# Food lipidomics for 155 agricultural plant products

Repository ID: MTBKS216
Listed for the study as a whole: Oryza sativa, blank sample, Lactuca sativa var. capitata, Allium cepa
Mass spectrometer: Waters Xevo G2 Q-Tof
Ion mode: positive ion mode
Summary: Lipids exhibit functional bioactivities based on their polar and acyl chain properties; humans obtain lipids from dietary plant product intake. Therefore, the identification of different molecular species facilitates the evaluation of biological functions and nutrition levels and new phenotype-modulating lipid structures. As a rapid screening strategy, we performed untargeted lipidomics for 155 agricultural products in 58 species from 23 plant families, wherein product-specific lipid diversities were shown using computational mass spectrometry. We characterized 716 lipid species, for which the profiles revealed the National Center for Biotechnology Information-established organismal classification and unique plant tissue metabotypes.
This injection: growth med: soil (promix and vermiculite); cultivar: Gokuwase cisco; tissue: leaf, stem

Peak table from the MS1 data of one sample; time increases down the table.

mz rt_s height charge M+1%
782.5813 597 2.8e2 - -
169.1316 597 9.1e2 - -
860.8307 597 5.7e2 - -
780.5481 597 3.7e2 - -
892.5468 597 3.1e2 - -
171.1523 598 3.2e2 - -
948.6844 598 5.6e2 - -
719.4566 598 3.7e2 - -
960.8825 598 3.2e2 - -
900.8578 598 4.2e2 - -
190.9557 599 8.1e2 - -
129.1027 599 4.1e2 - -
167.0385 599 2.8e2 - -
872.5725 599 1.3e3 - -
279.1614 599 5.4e2 - -
691.5050 599 4.1e2 - -
719.4445 599 3.2e2 - -
886.8374 599 4.8e2 - -
777.8034 600 3.3e2 - -
884.8364 600 7.1e2 - -
846.7959 600 7.1e2 - -
169.1340 600 9.2e2 - -
826.5807 600 4.2e2 - -
796.7826 600 3.3e2 1 74
690.7026 601 5.8e2 1 48
536.4277 601 8.6e2 - -
545.5085 601 6.0e2 1 49
887.8199 601 5.0e2 - -
155.1171 601 3.7e2 - -
782.5635 601 3.4e2 - -
537.4382 601 5.0e2 - -
714.4964 601 8.0e2 - -
884.8441 602 9.5e2 1 69
392.2847 602 5.6e2 - -
338.3402 602 5.0e2 - -
859.8314 602 9.6e2 - -
425.8022 602 5.0e2 2 48
139.1239 602 3.9e2 - -
1427.9554 602 3.9e2 - -
1060.0172 602 1.0e3 - -
